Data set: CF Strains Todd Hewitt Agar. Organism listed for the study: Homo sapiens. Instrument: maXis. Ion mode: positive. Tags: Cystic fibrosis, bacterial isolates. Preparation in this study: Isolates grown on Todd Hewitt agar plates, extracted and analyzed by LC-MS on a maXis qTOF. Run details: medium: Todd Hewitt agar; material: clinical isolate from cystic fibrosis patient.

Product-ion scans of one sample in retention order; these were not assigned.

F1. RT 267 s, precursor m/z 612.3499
(116.069,292) (174.065,415) (199.147,369) (227.104,178) (229.161,159) (230.112,375) (245.113,642) (259.154,905) (263.146,256) (287.152,1000) (288.151,678) (295.185,237) (298.213,227) (327.215,222) (337.225,252) (344.180,733) (365.214,184) (367.281,216) (395.691,180) (428.222,169) (434.187,174) (455.280,167) (473.275,178) (567.798,163) (583.324,377) (609.341,231) (610.324,265) (612.354,176)

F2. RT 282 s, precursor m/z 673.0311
(116.068,265) (166.089,171) (183.146,341) (184.151,254) (197.129,201) (211.143,1000) (212.143,151) (219.127,166) (229.178,158) (245.110,368) (246.112,203) (296.186,184) (308.196,210) (383.224,199) (415.236,160) (418.915,153) (425.206,322) (426.217,186) (428.726,158) (473.275,827) (474.277,232) (485.776,173) (522.270,158) (573.375,223) (583.341,190) (633.003,151) (633.333,320) (671.399,164)

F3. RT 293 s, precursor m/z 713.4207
(98.063,130) (120.079,178) (132.103,145) (134.023,122) (144.078,155) (164.072,132) (212.111,143) (226.122,124) (241.154,360) (244.142,120) (245.130,136) (274.114,231) (279.194,153) (288.147,192) (310.681,128) (323.177,124) (343.187,132) (359.206,159) (376.221,174) (377.231,221) (387.203,236) (404.732,126) (473.277,1000) (474.280,391) (540.204,126) (593.294,120) (610.795,145) (661.323,120)

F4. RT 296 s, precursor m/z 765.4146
(102.069,110) (133.085,99) (140.108,92) (143.044,97) (154.862,113) (169.131,192) (175.033,92) (176.094,92) (229.158,103) (236.127,102) (326.179,124) (360.181,120) (366.178,116) (368.200,107) (420.678,126) (447.048,97) (457.269,103) (470.740,110) (473.276,131) (538.624,103) (540.226,126) (541.248,102) (560.946,132) (583.317,115) (652.333,161) (653.322,103) (654.323,118) (765.414,1000)

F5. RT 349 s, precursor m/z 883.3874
(202.104,55) (260.730,62) (280.149,57) (290.074,50) (295.752,51) (298.140,50) (299.143,54) (328.264,47) (389.061,58) (391.819,68) (394.159,51) (452.348,46) (453.186,1000) (453.345,55) (454.189,555) (455.189,108) (462.915,56) (471.211,56) (473.285,53) (557.234,57) (671.659,83) (718.865,50) (728.974,47) (733.005,49) (766.672,68) (776.928,59) (798.390,46) (880.399,48)

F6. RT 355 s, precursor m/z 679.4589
(149.018,99) (159.089,128) (173.042,105) (188.968,81) (206.957,126) (272.915,101) (305.704,107) (309.183,81) (310.926,91) (342.016,99) (343.135,97) (346.061,105) (405.039,105) (408.042,85) (437.193,93) (446.271,93) (453.183,182) (466.906,105) (472.507,85) (502.000,110) (517.041,95) (534.931,81) (556.450,99) (566.914,112) (584.110,85) (585.245,87) (586.828,97) (679.459,1000)

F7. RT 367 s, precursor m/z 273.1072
(63.904,176) (69.041,148) (72.923,164) (98.977,174) (104.015,146) (112.024,157) (117.016,192) (119.084,1000) (120.025,160) (121.153,146) (123.039,213) (130.030,146) (130.890,155) (131.003,375) (135.078,336) (138.129,153) (147.996,190) (149.013,280) (158.996,155) (159.065,215) (191.025,220) (203.027,319) (206.063,174) (215.141,169) (237.039,148) (238.078,155) (266.945,188) (271.193,359)

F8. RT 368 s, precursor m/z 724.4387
(124.010,44) (135.007,58) (170.051,41) (171.011,43) (229.121,36) (234.110,37) (261.221,40) (290.111,40) (297.327,43) (313.359,244) (324.142,43) (326.064,52) (337.071,44) (353.101,38) (377.869,45) (383.392,39) (391.712,49) (430.926,43) (436.444,37) (437.194,1000) (438.196,457) (439.196,89) (440.006,39) (453.145,64) (529.140,40) (551.378,45) (572.641,44) (601.140,43)

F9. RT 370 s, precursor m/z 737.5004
(187.133,89) (214.086,113) (233.177,90) (247.081,80) (323.320,77) (327.375,80) (330.172,110) (435.186,101) (436.111,80) (437.192,616) (438.201,172) (449.139,86) (453.172,87) (462.769,69) (541.197,69) (554.123,86) (568.509,93) (575.107,72) (578.057,84) (583.053,70) (597.130,106) (598.452,89) (605.128,78) (608.026,70) (617.746,72) (627.722,89) (629.013,73) (737.502,1000)

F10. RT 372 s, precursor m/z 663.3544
(161.945,110) (211.147,107) (219.154,122) (221.816,117) (228.955,110) (244.985,143) (264.925,145) (265.974,159) (298.885,175) (303.130,147) (311.263,140) (314.956,135) (325.190,110) (327.213,131) (349.029,110) (358.116,115) (372.915,117) (417.045,126) (430.257,152) (437.189,215) (438.188,126) (452.174,129) (494.134,122) (501.261,138) (505.413,156) (626.144,115) (631.183,129) (663.351,1000)

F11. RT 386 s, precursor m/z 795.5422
(136.127,182) (149.016,131) (151.186,121) (199.156,223) (255.187,134) (293.105,114) (342.039,226) (353.224,158) (359.171,109) (395.190,138) (432.202,114) (437.242,134) (438.199,158) (484.001,172) (520.973,114) (548.013,129) (551.140,136) (606.979,141) (608.733,109) (636.951,175) (684.158,146) (699.037,134) (713.008,126) (754.970,114) (771.810,175) (792.117,117) (793.315,167) (795.545,1000)

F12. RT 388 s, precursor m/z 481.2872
(79.053,126) (155.068,159) (177.013,159) (187.158,137) (211.060,137) (211.153,121) (214.150,121) (215.158,108) (215.969,139) (223.088,110) (250.958,137) (254.135,415) (255.137,119) (261.050,113) (288.126,108) (312.073,139) (316.121,130) (329.959,115) (350.118,130) (364.267,126) (366.227,128) (368.202,1000) (369.206,128) (369.896,117) (387.431,141) (408.169,104) (417.061,108) (481.287,903)

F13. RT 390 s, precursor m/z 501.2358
(95.071,88) (117.098,78) (148.058,90) (177.087,81) (184.983,76) (263.112,94) (276.111,79) (277.124,97) (277.863,78) (297.107,82) (317.142,328) (317.937,106) (320.202,81) (335.095,96) (335.152,776) (335.221,104) (336.155,160) (336.213,76) (337.186,96) (341.203,106) (353.161,1000) (354.166,130) (368.078,76) (377.970,79) (407.173,148) (409.109,102) (409.186,988) (410.191,143)

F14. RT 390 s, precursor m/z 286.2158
(78.025,60) (93.987,63) (95.963,80) (102.985,65) (120.085,61) (128.056,61) (130.999,71) (139.147,62) (146.952,66) (159.068,502) (160.074,151) (168.083,60) (172.075,690) (172.953,60) (173.080,185) (174.089,69) (184.076,400) (185.082,278) (186.092,90) (187.092,68) (192.970,83) (197.769,68) (198.090,124) (198.130,64) (239.050,85) (256.161,109) (284.199,288) (286.217,1000)

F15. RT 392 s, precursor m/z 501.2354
(97.028,53) (131.002,60) (139.110,69) (177.164,77) (181.166,53) (186.047,53) (199.169,60) (253.142,63) (272.088,73) (276.123,54) (288.889,54) (317.037,64) (317.141,309) (335.152,1000) (335.199,100) (336.154,165) (337.155,66) (338.064,63) (339.297,53) (353.163,538) (354.166,224) (357.112,56) (401.231,70) (407.182,52) (409.189,362) (410.188,145) (422.339,65) (442.323,52)

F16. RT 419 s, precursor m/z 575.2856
(129.103,143) (173.126,120) (183.120,120) (197.169,185) (216.095,136) (242.181,153) (265.094,122) (278.915,155) (301.997,122) (306.198,146) (357.222,129) (362.854,124) (363.316,157) (372.171,153) (385.286,185) (388.355,131) (395.925,131) (401.258,164) (420.271,146) (455.330,188) (480.491,134) (481.210,197) (485.189,129) (497.310,134) (499.211,124) (501.996,120) (572.460,129) (575.279,1000)

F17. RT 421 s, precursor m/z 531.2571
(81.068,89) (89.058,129) (176.036,116) (239.082,82) (264.951,104) (265.104,82) (267.030,87) (271.165,120) (280.988,89) (287.001,84) (304.198,109) (319.226,84) (335.963,93) (343.212,100) (357.234,80) (375.246,98) (402.814,135) (412.281,80) (412.330,113) (437.191,178) (443.201,82) (451.367,140) (472.282,105) (481.211,144) (493.035,95) (514.310,93) (529.342,85) (531.256,1000)

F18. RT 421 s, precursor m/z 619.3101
(91.904,75) (149.013,113) (165.059,98) (173.074,67) (195.128,70) (278.249,65) (355.061,104) (357.312,75) (368.133,82) (397.129,72) (408.861,86) (410.765,65) (437.325,64) (443.190,65) (450.970,70) (455.130,83) (481.200,77) (482.297,85) (482.694,88) (489.246,85) (499.389,86) (499.421,77) (507.011,75) (531.319,85) (563.346,75) (591.132,77) (617.051,65) (619.310,1000)

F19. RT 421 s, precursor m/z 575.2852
(86.100,158) (137.136,146) (142.946,123) (143.096,190) (149.015,130) (151.007,123) (208.071,118) (211.142,118) (213.921,130) (235.066,135) (239.143,137) (250.807,139) (266.124,139) (275.909,123) (304.947,123) (331.228,132) (343.209,190) (385.298,132) (392.882,132) (431.785,141) (432.157,123) (453.922,137) (455.335,148) (464.696,123) (487.227,241) (519.232,130) (542.225,128) (575.281,1000)

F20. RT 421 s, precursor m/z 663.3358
(169.013,92) (210.118,95) (231.102,86) (233.116,93) (251.050,108) (259.137,84) (283.201,75) (326.146,93) (342.050,75) (347.220,75) (373.842,92) (391.150,84) (454.430,93) (469.969,75) (473.177,86) (474.012,118) (479.311,92) (488.235,90) (525.010,81) (525.238,84) (534.270,83) (543.397,79) (563.200,83) (565.325,84) (570.327,90) (604.298,84) (661.448,558) (663.337,1000)

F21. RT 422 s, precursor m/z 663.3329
(99.075,73) (120.081,93) (122.026,91) (125.168,93) (175.030,87) (213.218,79) (245.150,103) (258.056,69) (261.886,98) (279.224,72) (283.944,70) (284.685,112) (313.044,79) (323.205,85) (341.274,81) (355.278,76) (380.932,78) (400.961,75) (438.952,88) (495.257,70) (523.485,78) (527.239,75) (543.379,76) (544.978,78) (577.002,78) (661.449,414) (661.598,91) (663.333,1000)

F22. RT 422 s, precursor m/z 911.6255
(117.089,99) (118.092,105) (139.073,132) (166.985,107) (170.985,96) (176.134,116) (331.141,96) (349.249,112) (370.184,112) (371.669,129) (433.107,116) (466.759,110) (489.338,132) (503.212,129) (582.410,118) (585.196,121) (601.110,92) (625.826,99) (668.355,94) (723.289,110) (726.978,90) (738.996,92) (813.548,121) (821.341,110) (869.051,134) (908.657,154) (910.084,90) (911.627,1000)

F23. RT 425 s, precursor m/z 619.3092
(138.006,30) (242.283,31) (281.088,48) (321.100,33) (339.155,40) (350.301,31) (368.946,44) (392.106,34) (411.321,32) (421.152,46) (431.161,31) (432.868,31) (435.170,45) (467.220,40) (471.941,30) (473.358,37) (476.005,33) (499.364,47) (500.345,38) (503.329,37) (504.409,37) (524.277,31) (535.437,41) (539.357,50) (540.375,33) (558.074,41) (606.440,33) (619.311,1000)

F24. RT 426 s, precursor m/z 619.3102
(133.085,82) (211.035,109) (231.111,57) (250.801,58) (259.031,56) (276.167,75) (281.061,77) (296.341,68) (297.965,63) (309.124,57) (363.123,59) (372.235,82) (434.988,58) (441.008,75) (450.962,69) (451.228,71) (452.995,66) (455.669,63) (467.276,56) (487.906,56) (499.361,154) (500.382,61) (515.005,76) (539.349,63) (540.006,75) (540.376,78) (617.377,58) (619.308,1000)

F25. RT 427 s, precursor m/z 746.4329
(143.115,137) (164.931,174) (170.978,144) (175.036,119) (190.096,121) (191.034,174) (196.842,109) (285.031,107) (320.051,107) (339.166,114) (365.141,126) (452.771,135) (467.920,167) (507.150,112) (509.395,107) (514.974,123) (537.182,109) (563.488,112) (578.016,146) (578.508,126) (586.376,112) (617.817,119) (635.192,109) (641.329,109) (649.448,1000) (650.458,516) (650.616,107) (684.164,130)

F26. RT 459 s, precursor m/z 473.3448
(97.067,114) (154.012,153) (154.074,158) (164.931,93) (175.017,114) (202.106,118) (239.134,151) (244.081,146) (254.961,95) (258.966,81) (267.123,104) (268.057,125) (273.990,104) (281.144,102) (300.009,102) (302.120,107) (303.224,84) (310.831,153) (313.353,104) (341.200,97) (344.867,144) (347.171,97) (399.230,135) (414.297,100) (415.277,118) (470.042,93) (471.229,202) (473.344,1000)

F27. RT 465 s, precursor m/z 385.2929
(85.100,133) (115.033,126) (130.997,101) (137.096,99) (139.185,106) (142.115,79) (144.957,112) (176.060,133) (224.093,148) (228.967,56) (269.142,83) (271.099,85) (285.961,115) (316.181,153) (321.160,83) (324.326,665) (324.715,135) (325.332,187) (327.159,54) (329.042,63) (340.220,94) (371.117,97) (380.795,56) (381.389,79) (385.291,1000)

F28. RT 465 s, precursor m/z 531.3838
(159.066,103) (176.144,88) (183.141,142) (207.804,147) (220.123,96) (239.115,111) (239.143,92) (246.731,130) (278.971,82) (286.240,90) (286.963,140) (303.013,80) (305.092,98) (318.143,111) (319.804,111) (330.974,102) (331.188,125) (336.203,86) (337.224,88) (343.013,90) (344.222,94) (353.826,94) (364.882,84) (437.220,102) (474.284,147) (478.240,79) (529.315,90) (531.383,1000)

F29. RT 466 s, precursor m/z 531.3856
(101.063,189) (111.116,148) (117.104,107) (139.077,148) (167.028,102) (171.066,107) (176.044,107) (177.045,120) (190.115,111) (205.105,120) (215.091,141) (218.072,102) (225.151,111) (236.886,111) (268.258,152) (311.136,105) (365.216,102) (374.118,111) (380.827,150) (385.180,105) (419.138,105) (435.373,134) (472.250,105) (473.241,132) (504.274,123) (517.004,118) (529.354,150) (531.383,1000)

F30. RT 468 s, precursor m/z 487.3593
(84.088,133) (109.103,99) (132.098,97) (134.981,76) (157.036,71) (184.100,78) (185.083,130) (194.121,140) (197.007,73) (211.150,69) (223.079,92) (225.020,80) (232.937,73) (249.166,76) (256.948,76) (280.198,62) (299.197,99) (314.194,64) (317.192,90) (318.874,104) (339.257,64) (347.167,69) (379.241,80) (397.183,57) (429.296,81) (446.245,62) (484.258,64) (487.361,1000)

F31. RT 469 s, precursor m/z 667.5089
(176.065,88) (204.143,72) (224.930,60) (232.206,65) (239.152,72) (254.964,63) (313.358,73) (318.977,73) (339.202,146) (339.249,314) (339.299,89) (340.252,146) (348.187,67) (349.338,60) (351.250,1000) (351.304,86) (352.255,317) (353.260,147) (369.300,69) (377.243,65) (381.277,67) (440.773,74) (454.985,77) (463.218,60) (537.140,60) (585.470,62) (589.418,120) (608.404,60)

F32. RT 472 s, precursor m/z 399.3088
(95.099,39) (126.147,74) (154.944,55) (156.116,39) (164.097,55) (176.068,76) (183.152,106) (238.072,57) (267.251,65) (283.265,72) (296.299,57) (299.195,87) (299.263,76) (315.196,87) (330.306,99) (338.310,39) (339.254,81) (355.114,81) (356.137,82) (397.133,40) (397.232,133) (399.308,1000)

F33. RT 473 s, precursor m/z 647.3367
(133.106,136) (137.133,141) (241.247,147) (276.824,134) (281.097,176) (291.219,123) (307.151,136) (310.232,138) (311.182,112) (319.218,127) (320.961,118) (321.231,123) (332.230,170) (333.006,112) (357.951,141) (364.969,123) (369.269,143) (376.058,134) (376.252,170) (378.224,141) (475.115,136) (527.485,136) (529.971,143) (549.479,154) (582.592,116) (584.402,174) (627.044,121) (647.338,1000)

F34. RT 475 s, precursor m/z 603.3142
(89.058,145) (135.002,137) (177.103,101) (199.136,137) (204.857,101) (233.110,123) (243.293,120) (248.160,152) (251.116,133) (287.055,108) (311.252,147) (339.250,128) (344.178,111) (345.001,108) (351.239,157) (358.229,106) (371.175,111) (371.221,140) (376.240,104) (403.305,116) (425.219,188) (441.855,130) (445.343,140) (487.725,190) (514.256,104) (551.728,116) (601.588,101) (603.314,1000)

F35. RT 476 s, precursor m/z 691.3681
(109.101,89) (129.048,85) (153.126,93) (167.116,98) (197.236,92) (218.122,89) (224.132,113) (265.090,95) (299.212,89) (299.256,157) (307.239,93) (340.789,90) (376.240,107) (376.278,87) (377.236,95) (377.266,126) (379.277,87) (425.214,198) (444.731,92) (459.964,89) (514.112,100) (551.501,138) (590.508,98) (599.308,89) (649.257,95) (670.222,113) (689.438,192) (691.371,1000)

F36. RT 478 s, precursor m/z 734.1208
(86.093,440) (157.094,392) (166.926,408) (175.133,480) (195.001,448) (231.080,512) (249.151,472) (316.111,448) (316.160,480) (344.166,800) (351.280,408) (377.251,456) (442.144,520) (509.811,552) (539.506,360) (549.479,400) (564.506,392) (591.525,760) (604.751,440) (615.979,360) (634.439,496) (634.457,424) (635.441,480) (644.034,400) (663.445,392) (670.999,424) (678.983,400) (731.484,1000)

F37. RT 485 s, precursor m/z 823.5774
(129.095,134) (134.098,112) (176.068,157) (247.043,124) (299.257,124) (301.116,532) (302.121,183) (373.945,131) (396.946,145) (398.266,117) (433.074,119) (441.931,119) (514.910,136) (523.472,1000) (524.477,215) (525.490,157) (555.357,131) (592.316,134) (631.563,115) (645.751,119) (682.510,119) (700.146,124) (706.567,124) (709.397,129) (713.905,145) (739.450,126) (784.998,115) (823.580,466)

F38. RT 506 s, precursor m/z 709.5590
(100.136,71) (159.872,68) (184.981,54) (196.198,54) (198.122,53) (200.156,58) (200.184,56) (207.211,60) (284.293,56) (296.327,56) (353.213,55) (353.266,1000) (353.314,81) (354.271,198) (355.267,101) (356.266,57) (378.316,66) (378.334,103) (378.372,60) (379.282,914) (379.378,60) (380.290,195) (398.402,54) (446.338,80) (463.347,56) (537.491,80) (597.490,54) (631.419,56)

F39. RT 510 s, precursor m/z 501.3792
(135.123,99) (136.009,84) (149.057,101) (156.064,141) (162.051,124) (164.931,71) (179.117,80) (195.059,65) (197.085,90) (211.099,88) (227.110,119) (241.069,147) (269.867,109) (276.848,69) (277.987,78) (289.925,67) (298.096,90) (314.978,88) (324.372,88) (360.091,63) (407.183,145) (423.882,88) (437.359,88) (444.354,98) (465.353,166) (490.192,141) (499.317,141) (501.376,1000)

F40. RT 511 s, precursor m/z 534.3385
(111.085,100) (155.105,119) (163.065,104) (191.172,98) (198.915,102) (199.181,100) (222.125,104) (223.092,106) (249.110,139) (277.874,94) (289.184,98) (294.179,110) (296.337,100) (304.229,121) (307.104,170) (351.184,100) (363.172,104) (366.154,104) (367.157,102) (407.773,100) (422.218,286) (423.213,119) (441.180,168) (465.354,164) (478.272,96) (480.265,102) (531.379,106) (534.339,1000)

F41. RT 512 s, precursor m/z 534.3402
(140.156,96) (166.049,65) (220.174,75) (222.106,72) (279.155,62) (282.285,58) (289.161,91) (306.125,64) (306.164,82) (349.669,96) (353.266,61) (366.165,95) (379.246,58) (421.124,74) (422.220,192) (422.263,61) (423.225,106) (427.503,70) (472.213,64) (474.189,60) (475.298,64) (478.277,65) (490.196,95) (517.290,84) (518.331,68) (531.498,70) (532.401,70) (534.337,1000)

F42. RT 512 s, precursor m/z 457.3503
(58.968,58) (163.052,85) (165.163,126) (196.171,92) (231.015,43) (247.241,103) (248.897,55) (273.037,53) (275.203,61) (281.201,55) (286.210,93) (296.231,98) (301.127,116) (313.276,69) (335.213,89) (343.238,55) (368.304,63) (376.294,56) (388.230,63) (389.265,85) (413.271,113) (431.814,58) (435.203,64) (444.170,71) (452.052,103) (455.316,69) (455.354,63) (457.350,1000)

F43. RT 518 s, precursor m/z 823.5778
(113.135,104) (133.067,109) (140.071,98) (176.071,127) (245.138,123) (270.971,136) (283.097,113) (283.128,131) (300.813,146) (301.119,225) (302.114,100) (313.114,125) (395.158,106) (401.255,138) (403.017,123) (409.999,134) (411.288,98) (498.896,119) (513.170,104) (521.762,115) (523.471,1000) (524.468,413) (525.478,140) (526.012,102) (574.359,125) (599.372,106) (733.015,111) (823.581,426)

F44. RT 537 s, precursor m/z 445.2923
(84.081,80) (95.087,103) (101.108,99) (104.041,89) (139.040,77) (151.118,77) (166.087,91) (174.960,85) (176.076,102) (177.090,91) (199.148,106) (200.029,91) (234.086,85) (244.078,77) (260.845,83) (263.240,94) (277.105,160) (299.267,86) (332.199,94) (333.162,134) (334.177,91) (341.194,89) (385.173,79) (389.228,190) (390.230,154) (423.240,92) (429.372,96) (445.293,1000)

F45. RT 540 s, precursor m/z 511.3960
(97.102,115) (102.093,165) (125.131,140) (135.086,122) (149.064,144) (183.114,132) (184.892,109) (204.101,105) (204.169,120) (211.052,118) (230.115,93) (248.132,93) (254.967,107) (256.265,212) (257.244,140) (261.179,95) (283.168,99) (283.266,221) (299.745,122) (311.293,130) (313.339,107) (351.929,109) (396.249,105) (400.276,109) (431.743,99) (464.289,105) (469.396,107) (511.396,1000)

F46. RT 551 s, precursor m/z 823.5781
(51.060,157) (81.903,157) (119.905,143) (133.092,152) (157.126,119) (165.110,122) (218.181,117) (233.174,152) (236.944,129) (261.179,119) (267.273,145) (301.115,527) (322.209,141) (381.306,237) (438.202,119) (438.236,119) (463.938,138) (523.473,1000) (524.476,415) (554.238,183) (556.163,122) (572.160,143) (590.498,126) (599.381,145) (605.255,126) (671.478,136) (687.448,145) (823.581,241)

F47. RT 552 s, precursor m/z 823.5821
(95.083,153) (97.108,151) (152.153,167) (177.122,158) (186.107,137) (230.245,137) (244.137,126) (270.978,119) (284.085,137) (285.088,151) (301.115,411) (305.062,121) (372.145,119) (415.237,121) (451.396,126) (503.257,139) (517.421,119) (523.472,1000) (524.472,580) (537.500,130) (550.477,121) (577.527,116) (587.281,119) (686.437,119) (735.509,123) (767.484,137) (781.449,121) (821.456,158)

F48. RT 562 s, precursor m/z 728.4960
(99.081,220) (115.074,128) (117.092,354) (157.106,120) (175.137,232) (186.126,181) (194.998,236) (196.001,112) (197.082,106) (215.147,120) (222.151,114) (233.174,222) (253.281,126) (311.111,108) (314.247,112) (345.728,181) (389.260,216) (559.008,116) (591.534,267) (603.398,112) (685.436,1000) (685.516,141) (686.442,690) (686.569,147) (687.438,275) (726.492,165) (726.528,116) (728.502,748)

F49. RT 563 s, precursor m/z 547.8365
(86.095,573) (95.087,461) (131.084,427) (149.130,556) (173.118,573) (181.086,470) (183.068,521) (185.082,863) (239.146,675) (245.097,496) (245.157,461) (276.123,487) (281.184,479) (295.889,453) (332.151,419) (347.290,419) (366.962,427) (394.230,521) (400.932,556) (438.260,496) (439.240,649) (452.440,427) (489.330,427) (503.306,436) (545.324,1000) (545.405,436) (545.460,436) (547.845,436)

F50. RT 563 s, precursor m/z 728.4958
(97.923,62) (102.067,58) (117.091,120) (131.036,56) (157.102,80) (175.134,108) (186.122,82) (195.119,57) (215.145,69) (233.170,82) (274.217,79) (292.217,58) (366.277,56) (454.353,58) (495.925,54) (504.314,53) (519.344,55) (537.476,57) (538.564,61) (591.529,219) (651.963,57) (683.429,54) (685.435,1000) (686.437,424) (687.446,147) (687.570,53) (692.413,55) (728.497,333)

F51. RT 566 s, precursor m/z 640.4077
(87.045,231) (99.087,176) (121.096,176) (145.089,394) (171.099,240) (177.122,173) (200.124,180) (203.123,202) (204.134,183) (206.140,186) (215.150,240) (229.149,365) (230.142,234) (241.121,186) (271.115,176) (283.081,202) (285.803,186) (327.339,176) (345.229,189) (357.192,196) (438.290,202) (454.230,176) (471.155,183) (535.432,186) (599.367,189) (637.392,500) (638.592,196) (640.407,1000)
